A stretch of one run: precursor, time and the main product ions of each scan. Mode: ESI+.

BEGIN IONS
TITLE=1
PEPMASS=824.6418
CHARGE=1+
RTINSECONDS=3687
183.986 100
184.959 2
510.463 2
641.698 2
683.642 3
765.576 17
END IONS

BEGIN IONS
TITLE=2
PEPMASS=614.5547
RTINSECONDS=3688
109.099 19
133.084 34
264.265 100
265.268 72
266.281 45
359.057 13
378.367 13
500.137 13
540.935 13
593.321 14
END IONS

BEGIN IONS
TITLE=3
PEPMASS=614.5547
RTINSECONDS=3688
264.256 74
265.228 64
266.221 55
313.319 24
340.195 24
378.380 35
415.315 34
579.583 33
596.500 35
597.572 100
END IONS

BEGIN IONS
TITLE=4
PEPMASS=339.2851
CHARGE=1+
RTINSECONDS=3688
95.084 23
97.100 17
109.100 16
111.115 7
121.100 19
135.115 17
149.130 10
247.239 7
265.249 9
339.285 100
END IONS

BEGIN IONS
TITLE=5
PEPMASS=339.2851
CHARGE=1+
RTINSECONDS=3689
95.119 7
121.138 8
123.164 6
135.047 16
137.110 5
149.051 8
151.183 11
247.228 35
265.223 100
283.318 7
END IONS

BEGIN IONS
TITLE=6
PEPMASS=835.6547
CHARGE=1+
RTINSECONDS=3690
146.980 11
612.598 3
652.591 100
776.582 38
835.658 5
END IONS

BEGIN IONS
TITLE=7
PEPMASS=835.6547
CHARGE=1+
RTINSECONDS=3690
652.669 4
776.624 100
END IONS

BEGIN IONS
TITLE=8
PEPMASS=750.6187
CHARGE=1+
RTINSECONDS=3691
183.976 100
184.973 15
186.141 5
603.833 2
626.679 12
707.700 3
750.623 12
END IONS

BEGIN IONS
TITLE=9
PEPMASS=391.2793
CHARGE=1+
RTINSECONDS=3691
149.008 3
167.022 3
261.112 3
279.198 6
281.202 2
289.301 2
293.333 35
294.332 100
355.312 3
373.299 7
END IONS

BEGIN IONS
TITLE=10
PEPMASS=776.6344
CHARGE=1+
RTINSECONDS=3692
124.998 2
146.980 2
184.071 100
185.074 22
186.075 10
652.591 13
END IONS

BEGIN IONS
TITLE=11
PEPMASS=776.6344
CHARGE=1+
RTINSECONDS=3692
183.996 46
185.030 10
185.972 5
652.660 100
653.665 3
733.592 5
END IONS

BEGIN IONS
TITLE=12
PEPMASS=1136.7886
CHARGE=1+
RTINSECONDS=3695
239.105 12
388.057 16
498.445 26
613.540 18
630.956 14
848.007 23
850.666 12
1040.779 13
1097.198 11
1119.030 100
END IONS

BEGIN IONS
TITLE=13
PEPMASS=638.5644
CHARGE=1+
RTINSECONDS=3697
283.259 100
310.306 40
311.289 95
353.348 8
354.320 3
354.357 7
355.335 7
371.358 5
372.361 6
END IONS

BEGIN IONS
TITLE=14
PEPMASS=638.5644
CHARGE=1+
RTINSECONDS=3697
283.204 72
310.274 7
311.255 100
339.301 12
353.429 19
354.328 19
372.395 4
603.512 7
620.617 99
621.669 15
END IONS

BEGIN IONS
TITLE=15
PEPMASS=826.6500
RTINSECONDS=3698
184.045 100
185.094 20
186.053 5
488.326 6
641.708 11
685.747 8
767.640 39
768.895 5
796.768 4
817.304 19
END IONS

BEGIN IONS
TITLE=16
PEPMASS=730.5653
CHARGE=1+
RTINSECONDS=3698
95.084 3
109.100 3
121.100 3
135.115 4
265.249 3
294.312 7
339.285 100
364.257 4
367.316 22
392.287 17
END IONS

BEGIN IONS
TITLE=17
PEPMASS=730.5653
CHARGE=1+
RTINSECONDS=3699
294.007 28
367.202 22
392.402 100
419.911 32
523.639 20
671.741 19
711.679 25
712.693 69
END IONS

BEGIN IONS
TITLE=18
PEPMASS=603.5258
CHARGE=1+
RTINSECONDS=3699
95.084 67
97.100 40
109.100 48
111.115 18
121.100 46
123.115 19
135.115 44
149.130 22
265.249 39
603.526 100
END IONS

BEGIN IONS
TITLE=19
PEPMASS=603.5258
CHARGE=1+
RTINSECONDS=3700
149.144 7
247.259 20
265.217 100
266.316 8
321.320 24
339.323 29
511.614 9
529.656 31
547.611 9
585.401 10
END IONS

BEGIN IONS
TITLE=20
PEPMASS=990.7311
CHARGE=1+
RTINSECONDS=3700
390.115 61
425.984 100
427.978 33
630.644 27
648.718 33
828.684 27
932.786 93
934.793 38
972.889 49
973.677 38
END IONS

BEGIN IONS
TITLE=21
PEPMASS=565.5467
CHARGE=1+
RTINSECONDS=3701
95.084 15
97.100 6
109.100 9
267.264 7
281.292 14
282.275 100
299.302 6
309.322 13
310.306 94
327.332 5
END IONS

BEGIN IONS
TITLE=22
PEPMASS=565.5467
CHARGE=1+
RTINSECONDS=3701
211.221 30
253.300 23
271.206 27
309.349 100
310.323 40
327.383 56
453.456 34
454.438 21
509.266 79
547.660 60
END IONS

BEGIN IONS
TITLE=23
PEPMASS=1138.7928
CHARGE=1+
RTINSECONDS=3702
692.077 6
794.691 6
1022.710 4
1038.623 5
1094.132 8
1095.210 7
1103.025 7
1120.860 100
1121.710 12
1126.975 9
END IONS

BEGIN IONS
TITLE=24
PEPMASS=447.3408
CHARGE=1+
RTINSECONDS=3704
95.084 4
101.110 3
149.021 100
151.052 3
218.034 4
264.132 4
349.361 59
440.793 4
END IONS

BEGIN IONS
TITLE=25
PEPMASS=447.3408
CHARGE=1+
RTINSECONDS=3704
247.283 64
289.032 100
293.297 42
294.134 12
417.661 67
429.513 20
430.380 62
431.116 89
431.807 32
END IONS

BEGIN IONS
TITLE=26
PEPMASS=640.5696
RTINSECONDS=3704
255.229 10
283.259 100
284.263 48
285.267 16
311.290 36
312.293 39
313.296 18
502.707 5
519.668 5
622.606 18
END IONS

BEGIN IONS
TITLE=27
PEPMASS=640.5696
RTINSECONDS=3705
283.258 65
284.286 24
311.312 36
312.289 26
313.374 12
339.346 13
340.308 16
605.673 24
622.614 100
623.593 45
END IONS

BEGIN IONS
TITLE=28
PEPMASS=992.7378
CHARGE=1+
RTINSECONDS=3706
314.896 9
328.954 56
329.955 100
330.956 79
388.026 13
389.028 46
390.029 75
398.989 12
400.995 12
791.565 9
END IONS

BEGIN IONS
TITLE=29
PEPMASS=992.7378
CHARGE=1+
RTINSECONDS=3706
387.998 16
388.993 26
390.065 9
650.739 9
668.749 13
932.461 13
933.765 56
934.578 25
974.760 100
975.697 12
END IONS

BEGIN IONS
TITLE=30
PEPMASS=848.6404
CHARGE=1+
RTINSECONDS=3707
183.995 100
538.684 7
663.604 7
725.596 12
761.626 10
788.833 11
789.601 93
793.559 7
830.835 11
831.868 9
END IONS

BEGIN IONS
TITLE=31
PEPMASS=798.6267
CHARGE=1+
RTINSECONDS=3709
184.091 52
506.477 4
616.691 17
617.721 25
618.659 100
620.780 11
635.769 12
636.621 39
738.820 5
739.682 62
END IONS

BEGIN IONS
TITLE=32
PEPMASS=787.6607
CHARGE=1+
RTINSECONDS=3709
184.097 100
461.310 6
505.257 19
539.337 17
604.764 11
707.883 12
725.649 8
728.660 45
757.668 14
770.609 9
END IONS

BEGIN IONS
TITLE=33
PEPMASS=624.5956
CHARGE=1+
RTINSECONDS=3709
221.026 12
283.177 42
284.212 16
297.269 20
311.320 24
532.619 13
568.428 21
580.652 11
606.564 100
607.288 34
END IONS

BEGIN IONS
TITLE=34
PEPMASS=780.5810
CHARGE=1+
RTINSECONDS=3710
361.316 14
389.290 10
392.333 23
420.310 63
617.711 7
639.525 7
721.635 63
736.771 5
737.686 100
762.711 32
END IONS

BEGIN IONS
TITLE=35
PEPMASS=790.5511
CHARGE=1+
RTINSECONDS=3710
184.132 100
185.125 18
186.061 14
525.764 12
605.790 60
606.593 13
649.758 10
667.589 15
731.721 10
747.647 33
END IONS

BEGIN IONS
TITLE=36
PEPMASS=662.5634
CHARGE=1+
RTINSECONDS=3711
95.085 9
119.084 7
121.100 7
133.099 7
203.177 23
269.223 18
285.276 7
287.233 14
341.300 100
361.270 12
END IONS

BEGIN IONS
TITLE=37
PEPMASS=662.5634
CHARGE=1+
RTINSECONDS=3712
153.080 4
494.520 3
551.630 18
579.440 5
588.698 3
592.304 3
607.443 100
608.336 5
626.951 7
645.598 3
END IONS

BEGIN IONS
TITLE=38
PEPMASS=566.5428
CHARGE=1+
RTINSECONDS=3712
282.275 92
283.279 100
284.262 5
300.285 34
301.289 34
310.306 45
311.309 62
312.292 2
328.316 15
329.319 21
END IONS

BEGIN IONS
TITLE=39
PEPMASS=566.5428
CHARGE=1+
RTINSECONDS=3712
143.069 11
161.157 15
282.206 100
284.344 11
302.988 22
310.276 84
341.153 13
507.211 13
511.296 52
539.127 20
END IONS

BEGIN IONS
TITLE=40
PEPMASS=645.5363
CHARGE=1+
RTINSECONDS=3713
95.084 14
133.099 13
175.146 19
189.161 32
203.176 46
259.238 23
269.223 54
287.233 100
341.300 66
361.269 16
END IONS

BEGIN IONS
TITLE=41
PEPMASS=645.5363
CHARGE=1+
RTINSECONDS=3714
189.164 7
203.167 14
245.219 3
269.234 29
287.220 100
341.332 81
343.268 5
361.303 28
627.641 57
628.541 4
END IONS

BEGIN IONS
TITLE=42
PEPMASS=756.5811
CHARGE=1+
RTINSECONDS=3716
95.084 17
109.100 13
273.254 11
337.269 31
339.285 17
364.257 17
365.300 96
367.316 45
392.287 22
393.331 100
END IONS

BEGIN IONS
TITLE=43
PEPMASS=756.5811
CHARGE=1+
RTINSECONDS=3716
364.287 64
365.299 27
367.402 7
390.280 34
392.290 100
393.349 30
418.302 14
420.341 23
615.643 5
738.652 34
END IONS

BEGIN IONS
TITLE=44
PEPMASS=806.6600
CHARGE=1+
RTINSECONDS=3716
91.053 11
107.084 13
184.070 100
185.075 12
322.341 13
361.268 42
387.284 84
420.317 19
446.332 14
492.374 12
END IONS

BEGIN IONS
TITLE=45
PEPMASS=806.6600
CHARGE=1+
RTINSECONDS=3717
278.135 18
420.496 13
446.533 11
550.689 15
598.800 12
626.626 100
628.834 13
644.758 23
763.717 14
788.330 14
END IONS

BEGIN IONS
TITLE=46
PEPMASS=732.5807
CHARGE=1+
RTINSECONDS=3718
184.059 100
266.274 51
490.595 19
559.393 20
560.777 13
634.846 15
673.651 13
676.266 37
714.818 12
723.854 20
END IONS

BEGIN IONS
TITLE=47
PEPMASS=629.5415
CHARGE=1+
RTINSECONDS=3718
95.084 16
131.084 21
133.099 16
145.099 21
159.115 21
173.130 19
201.161 34
215.176 24
295.238 19
313.248 100
END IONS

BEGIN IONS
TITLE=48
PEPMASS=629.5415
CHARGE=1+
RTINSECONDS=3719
215.095 7
287.275 8
295.261 15
313.216 59
341.306 7
369.291 8
387.312 71
389.278 80
537.581 7
611.612 100
END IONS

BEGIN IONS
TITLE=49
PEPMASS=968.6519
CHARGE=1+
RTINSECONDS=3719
184.070 100
190.045 6
262.249 15
276.267 8
344.652 7
359.062 6
461.873 6
507.427 5
695.570 6
928.809 6
END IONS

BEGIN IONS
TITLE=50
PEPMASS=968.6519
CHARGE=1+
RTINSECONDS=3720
644.750 25
686.549 42
697.595 26
712.465 31
789.885 21
797.946 20
886.657 16
908.666 19
932.963 17
950.688 100
END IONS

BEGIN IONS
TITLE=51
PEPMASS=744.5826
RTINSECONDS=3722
184.016 100
473.422 6
474.424 21
480.520 10
663.160 6
684.496 30
685.732 8
713.605 7
725.997 12
726.812 24
END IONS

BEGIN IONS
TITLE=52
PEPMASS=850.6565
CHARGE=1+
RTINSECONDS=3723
184.032 67
492.558 16
493.576 6
510.549 5
643.691 6
667.661 21
763.709 7
791.739 100
807.989 5
814.619 4
END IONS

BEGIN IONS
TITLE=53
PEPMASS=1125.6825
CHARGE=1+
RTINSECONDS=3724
390.112 3
492.471 2
843.542 4
899.579 27
955.574 73
1011.675 100
1014.402 2
1067.725 43
1107.099 4
1107.816 5
END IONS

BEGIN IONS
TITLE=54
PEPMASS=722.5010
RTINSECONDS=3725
183.955 100
184.987 15
493.364 2
537.591 2
625.593 2
703.924 7
704.792 4
705.614 14
END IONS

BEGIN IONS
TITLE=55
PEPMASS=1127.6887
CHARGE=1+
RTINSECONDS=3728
844.784 8
900.681 8
901.646 31
955.651 10
956.652 30
957.712 74
1012.575 15
1013.746 100
1067.888 25
1069.752 37
END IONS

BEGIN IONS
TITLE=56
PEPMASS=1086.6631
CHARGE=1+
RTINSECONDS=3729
388.047 4
498.492 6
522.083 3
606.131 3
1012.949 5
1013.608 18
1026.628 6
1053.211 3
1068.850 12
1069.798 100
END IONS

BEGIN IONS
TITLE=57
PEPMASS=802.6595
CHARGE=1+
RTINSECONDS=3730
184.017 100
185.003 23
186.104 5
463.149 2
661.777 15
679.662 2
743.762 3
759.680 25
784.845 2
785.724 2
END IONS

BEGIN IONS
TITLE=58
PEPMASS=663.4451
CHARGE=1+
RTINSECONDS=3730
184.071 5
309.274 20
311.290 21
439.197 6
440.200 11
495.259 39
496.262 100
551.320 16
552.323 73
608.385 23
END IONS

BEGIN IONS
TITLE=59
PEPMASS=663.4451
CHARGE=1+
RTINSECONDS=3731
309.315 5
311.264 9
551.468 3
552.439 15
607.461 11
608.449 100
629.696 6
646.681 4
647.633 4
END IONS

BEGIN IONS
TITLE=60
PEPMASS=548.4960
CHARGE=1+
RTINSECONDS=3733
107.048 100
124.146 3
149.058 65
151.146 3
163.109 9
167.067 6
221.106 3
305.133 20
306.137 18
359.268 3
END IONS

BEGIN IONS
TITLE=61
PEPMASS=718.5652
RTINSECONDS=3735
183.999 100
378.299 3
392.340 4
406.378 9
478.397 3
577.666 14
699.968 4
700.686 4
701.650 4
END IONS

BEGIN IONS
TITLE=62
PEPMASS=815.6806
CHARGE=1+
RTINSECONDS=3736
184.004 100
185.000 16
186.054 4
756.629 6
797.767 19
END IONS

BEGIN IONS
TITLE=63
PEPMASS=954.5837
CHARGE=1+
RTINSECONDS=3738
612.766 31
630.714 60
770.682 78
771.591 44
794.529 34
894.517 54
895.681 37
910.195 28
936.065 49
936.989 100
END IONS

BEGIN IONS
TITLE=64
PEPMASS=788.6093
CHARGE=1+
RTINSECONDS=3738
184.055 100
185.114 15
506.371 5
533.561 5
544.184 4
677.702 3
691.699 4
733.398 26
746.607 4
771.803 7
END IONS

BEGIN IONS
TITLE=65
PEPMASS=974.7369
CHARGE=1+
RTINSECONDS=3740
614.709 3
632.700 25
633.478 3
650.710 5
718.967 2
794.877 3
812.868 6
915.210 3
956.876 100
958.089 4
END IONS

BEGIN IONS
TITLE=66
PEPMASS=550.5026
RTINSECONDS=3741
532.581 100
END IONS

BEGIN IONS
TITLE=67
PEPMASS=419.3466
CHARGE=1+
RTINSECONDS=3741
107.089 37
149.018 54
167.058 100
208.971 7
252.994 11
267.264 8
311.327 11
345.398 22
401.254 41
409.998 17
END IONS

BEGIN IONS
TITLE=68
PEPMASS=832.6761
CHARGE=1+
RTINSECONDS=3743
184.201 91
464.522 37
548.550 45
565.889 100
691.802 34
709.562 42
718.463 87
731.651 42
774.709 34
814.981 99
END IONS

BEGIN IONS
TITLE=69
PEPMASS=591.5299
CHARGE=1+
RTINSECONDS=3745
95.084 98
97.100 49
109.100 73
111.115 22
121.100 29
123.115 40
135.115 29
137.130 18
430.946 20
591.525 100
END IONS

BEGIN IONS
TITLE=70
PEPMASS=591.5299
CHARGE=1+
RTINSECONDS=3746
133.087 12
239.241 14
265.247 16
309.126 100
310.184 21
337.154 9
441.407 9
561.355 10
573.628 11
574.882 18
END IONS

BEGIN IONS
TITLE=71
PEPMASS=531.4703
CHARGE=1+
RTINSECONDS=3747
104.999 25
147.078 12
149.057 5
189.088 8
203.141 4
219.171 11
220.174 9
235.168 4
369.015 6
516.441 100
END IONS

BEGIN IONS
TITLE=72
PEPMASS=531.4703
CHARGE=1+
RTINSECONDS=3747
221.163 33
451.360 29
473.374 100
475.073 61
521.323 36
END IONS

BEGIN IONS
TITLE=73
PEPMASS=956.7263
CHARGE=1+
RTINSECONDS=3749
252.266 14
264.265 100
282.275 14
368.384 3
602.615 2
614.615 4
616.631 7
632.626 7
END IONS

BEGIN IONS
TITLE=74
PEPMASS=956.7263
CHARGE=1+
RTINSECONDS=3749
264.272 50
368.434 3
602.712 7
614.694 100
615.441 3
616.714 17
632.705 96
633.464 3
794.766 9
END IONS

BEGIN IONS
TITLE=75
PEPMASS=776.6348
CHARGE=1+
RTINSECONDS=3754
183.990 100
184.966 32
186.003 12
END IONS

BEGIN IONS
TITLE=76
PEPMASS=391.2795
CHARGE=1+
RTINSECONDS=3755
113.154 13
149.020 35
159.101 6
261.226 6
279.091 29
293.299 10
294.289 100
317.309 13
373.302 23
374.206 7
END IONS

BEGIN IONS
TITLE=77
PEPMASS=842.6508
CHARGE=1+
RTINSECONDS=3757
184.070 66
464.489 11
492.513 8
783.620 25
797.011 8
799.615 30
800.810 9
820.052 10
824.929 10
842.658 100
END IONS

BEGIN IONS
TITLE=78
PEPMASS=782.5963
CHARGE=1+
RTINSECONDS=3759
146.980 40
184.071 37
264.265 17
265.268 14
294.312 15
363.285 18
391.315 100
392.287 18
577.504 13
599.490 20
END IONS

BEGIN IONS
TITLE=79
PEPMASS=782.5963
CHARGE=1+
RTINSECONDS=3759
264.262 21
265.292 16
391.455 14
392.319 20
601.681 29
602.673 100
604.774 14
619.816 13
620.735 28
723.528 77
END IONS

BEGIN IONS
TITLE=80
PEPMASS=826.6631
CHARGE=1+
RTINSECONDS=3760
184.009 100
185.089 12
492.495 6
643.538 6
685.688 24
767.591 34
768.626 8
774.754 6
808.827 6
817.421 14
END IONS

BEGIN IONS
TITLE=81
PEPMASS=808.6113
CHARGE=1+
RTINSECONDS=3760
95.084 11
121.100 10
146.980 43
184.071 48
294.311 10
363.284 19
392.287 20
417.330 100
625.505 19
749.536 10
END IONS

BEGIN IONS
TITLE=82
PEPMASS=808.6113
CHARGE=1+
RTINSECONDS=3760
392.382 10
411.945 5
524.511 6
625.608 26
628.671 49
646.672 10
669.677 4
708.605 5
731.631 7
749.583 100
END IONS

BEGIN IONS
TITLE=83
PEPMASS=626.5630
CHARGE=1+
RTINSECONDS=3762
305.351 11
342.694 15
433.045 15
534.731 11
541.020 12
548.485 11
569.161 38
584.907 43
598.484 26
608.610 100
END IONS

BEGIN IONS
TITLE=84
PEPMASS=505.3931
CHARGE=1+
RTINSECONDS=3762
93.857 11
95.084 17
97.100 31
108.043 100
109.100 31
111.115 13
236.176 12
446.266 17
465.972 11
503.654 12
END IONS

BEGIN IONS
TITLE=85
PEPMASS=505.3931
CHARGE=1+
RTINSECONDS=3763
290.234 29
425.323 100
461.432 38
487.089 47
496.259 50
499.319 61
END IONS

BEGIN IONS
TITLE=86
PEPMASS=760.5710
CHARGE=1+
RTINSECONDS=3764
184.110 100
522.738 7
551.363 5
637.752 5
702.903 5
713.655 6
728.648 5
730.755 4
741.862 5
743.962 10
END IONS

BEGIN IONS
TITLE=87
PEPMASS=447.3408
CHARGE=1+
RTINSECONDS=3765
141.179 38
149.025 11
289.147 100
301.268 11
307.363 24
365.073 15
388.292 11
389.337 24
430.478 51
431.271 33
END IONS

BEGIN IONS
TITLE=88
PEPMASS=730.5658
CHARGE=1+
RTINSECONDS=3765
95.084 4
109.100 3
121.099 3
135.115 3
184.071 6
294.311 7
339.284 100
364.256 4
367.315 28
392.287 16
END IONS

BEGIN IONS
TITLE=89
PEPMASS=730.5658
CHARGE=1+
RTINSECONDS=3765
183.963 4
339.278 22
364.263 24
367.338 11
392.303 100
712.671 25
END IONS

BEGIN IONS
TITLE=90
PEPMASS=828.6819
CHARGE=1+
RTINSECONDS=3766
184.059 100
518.141 16
575.526 22
576.314 69
577.230 20
591.368 16
756.551 17
769.886 21
785.664 30
810.801 80
END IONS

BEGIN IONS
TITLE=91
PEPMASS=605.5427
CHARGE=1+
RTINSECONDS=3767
95.084 67
97.100 33
109.100 51
111.115 21
121.100 30
123.115 26
135.115 31
149.130 16
265.249 25
605.541 100
END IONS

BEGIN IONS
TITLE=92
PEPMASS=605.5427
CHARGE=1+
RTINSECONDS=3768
135.044 9
149.159 9
249.267 8
265.240 100
266.263 9
267.312 36
321.297 10
531.638 25
549.558 8
587.820 10
END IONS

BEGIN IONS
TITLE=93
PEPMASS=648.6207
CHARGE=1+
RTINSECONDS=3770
95.084 3
121.100 3
135.115 3
252.265 27
264.265 100
280.260 3
282.275 23
630.610 7
648.620 5
END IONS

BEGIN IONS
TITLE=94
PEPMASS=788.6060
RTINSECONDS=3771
184.092 17
642.797 4
664.640 10
691.210 3
729.646 4
731.485 21
732.408 100
733.432 19
742.468 4
770.417 7
END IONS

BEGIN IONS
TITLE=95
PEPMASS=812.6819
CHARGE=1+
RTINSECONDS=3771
184.071 65
207.995 9
252.265 20
253.269 20
254.272 5
264.265 100
265.268 98
266.271 27
282.275 9
283.279 8
END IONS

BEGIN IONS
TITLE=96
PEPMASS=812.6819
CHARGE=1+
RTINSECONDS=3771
184.023 5
620.649 6
630.665 11
631.720 28
632.688 100
634.674 10
648.634 6
649.687 15
650.702 43
753.566 23
END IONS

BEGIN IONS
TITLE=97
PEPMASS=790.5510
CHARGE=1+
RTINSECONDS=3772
184.021 43
185.079 14
186.069 3
605.651 8
606.646 100
650.675 3
693.500 7
732.876 8
761.672 3
773.681 5
END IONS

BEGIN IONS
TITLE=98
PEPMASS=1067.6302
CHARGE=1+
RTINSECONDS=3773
152.961 3
153.129 3
191.003 3
390.032 6
787.316 18
843.382 85
899.444 100
904.608 3
955.507 98
1011.568 20
END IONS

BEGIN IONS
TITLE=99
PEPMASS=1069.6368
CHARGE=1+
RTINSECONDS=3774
956.649 5
957.608 17
1012.825 17
1013.637 100
1014.547 4
END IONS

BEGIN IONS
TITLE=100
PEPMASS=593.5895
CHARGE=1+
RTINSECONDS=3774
309.322 24
310.306 100
327.332 33
END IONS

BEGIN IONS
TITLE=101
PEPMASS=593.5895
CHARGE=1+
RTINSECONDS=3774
281.270 2
309.298 100
310.248 25
327.288 41
399.075 3
481.507 3
537.369 3
563.316 3
565.722 2
575.706 11
END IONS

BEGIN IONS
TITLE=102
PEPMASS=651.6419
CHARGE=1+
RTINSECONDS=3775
266.283 3
297.343 3
341.342 7
385.364 2
591.634 6
593.661 42
621.660 20
631.770 4
633.697 100
634.701 7
END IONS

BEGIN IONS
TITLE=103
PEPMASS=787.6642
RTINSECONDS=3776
675.354 5
731.339 100
732.323 37
END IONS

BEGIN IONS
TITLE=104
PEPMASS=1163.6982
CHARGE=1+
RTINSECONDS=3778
575.084 40
701.536 34
722.226 39
750.053 37
796.769 45
868.287 52
1119.996 36
1145.600 100
1146.258 76
1147.030 45
END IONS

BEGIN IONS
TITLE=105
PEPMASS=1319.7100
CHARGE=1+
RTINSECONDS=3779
673.651 84
728.301 50
897.297 81
1097.722 55
1173.891 45
1182.894 55
1206.927 47
1259.769 54
1283.068 82
1302.668 100
END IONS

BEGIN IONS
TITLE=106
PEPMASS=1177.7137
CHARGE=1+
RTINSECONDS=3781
483.755 77
590.684 83
637.588 56
753.564 50
796.742 49
923.410 54
1089.734 100
1133.981 94
1159.939 99
1160.984 64
END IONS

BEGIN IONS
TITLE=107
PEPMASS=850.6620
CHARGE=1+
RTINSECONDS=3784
124.998 2
184.071 84
850.663 100
END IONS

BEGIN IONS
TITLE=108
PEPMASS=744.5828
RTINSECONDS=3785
184.007 100
364.180 4
378.312 7
392.305 6
406.342 7
504.437 7
603.650 20
684.512 7
685.547 6
726.733 7
END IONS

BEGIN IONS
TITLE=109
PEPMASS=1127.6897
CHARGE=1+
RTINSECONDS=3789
492.353 29
776.829 24
1068.307 38
1069.069 31
1078.545 27
1082.823 28
1083.892 26
1105.838 42
1109.388 100
1112.210 51
END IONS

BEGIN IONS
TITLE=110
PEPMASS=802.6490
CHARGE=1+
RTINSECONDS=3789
184.014 100
184.972 18
186.068 7
661.731 4
742.756 2
759.676 8
784.733 6
END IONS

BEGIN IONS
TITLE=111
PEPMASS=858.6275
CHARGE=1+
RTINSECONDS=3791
183.988 22
385.243 19
474.390 100
475.099 4
673.562 4
771.287 5
798.747 9
799.612 8
840.643 20
841.724 3
END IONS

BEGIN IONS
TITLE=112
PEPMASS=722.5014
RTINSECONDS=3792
183.970 100
184.954 24
186.052 8
364.277 4
662.730 3
663.526 4
664.547 3
687.719 4
704.579 10
705.529 50
END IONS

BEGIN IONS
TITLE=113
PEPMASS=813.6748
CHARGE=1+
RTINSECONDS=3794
183.990 100
602.360 10
631.516 11
632.798 12
690.637 15
755.602 56
769.729 11
796.779 38
805.174 11
811.231 11
END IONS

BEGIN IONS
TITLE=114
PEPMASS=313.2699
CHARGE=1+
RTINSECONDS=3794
95.084 21
97.100 7
103.074 3
109.100 14
111.115 2
123.115 8
137.131 3
239.233 5
257.244 18
313.269 100
END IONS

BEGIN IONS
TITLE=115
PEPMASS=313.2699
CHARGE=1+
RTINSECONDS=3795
83.090 12
109.089 21
123.067 19
125.063 6
137.089 10
151.138 8
221.217 10
239.218 79
257.273 100
295.248 8
END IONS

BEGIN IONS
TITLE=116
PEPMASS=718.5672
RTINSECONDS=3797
184.022 100
478.323 3
577.570 20
603.673 2
700.818 9
701.610 4
END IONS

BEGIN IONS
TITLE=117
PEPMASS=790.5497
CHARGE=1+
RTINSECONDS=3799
184.053 36
465.526 18
506.320 17
535.408 25
607.742 21
663.451 12
666.687 100
667.685 14
717.719 11
747.802 27
END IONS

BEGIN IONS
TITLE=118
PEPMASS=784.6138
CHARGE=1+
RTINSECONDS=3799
124.998 2
146.980 6
184.071 100
207.995 3
339.285 16
367.315 7
390.271 3
395.346 20
421.362 3
446.331 3
END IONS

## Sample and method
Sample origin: Homo sapiens
Acquired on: LTQ Orbitrap Velos
Study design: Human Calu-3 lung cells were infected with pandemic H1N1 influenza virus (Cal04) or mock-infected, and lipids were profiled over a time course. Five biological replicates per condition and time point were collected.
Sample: material: cultured lung cells, lipid extract; treatment: pandemic H1N1 influenza virus (Cal04); extract: MPLEx chloroform/methanol, organic phase (lipids); time: 0 h; method: lipidomics LC-MS/MS, positive mode, C18 column, LTQ Orbitrap Velos; strain: Calu-3
Title: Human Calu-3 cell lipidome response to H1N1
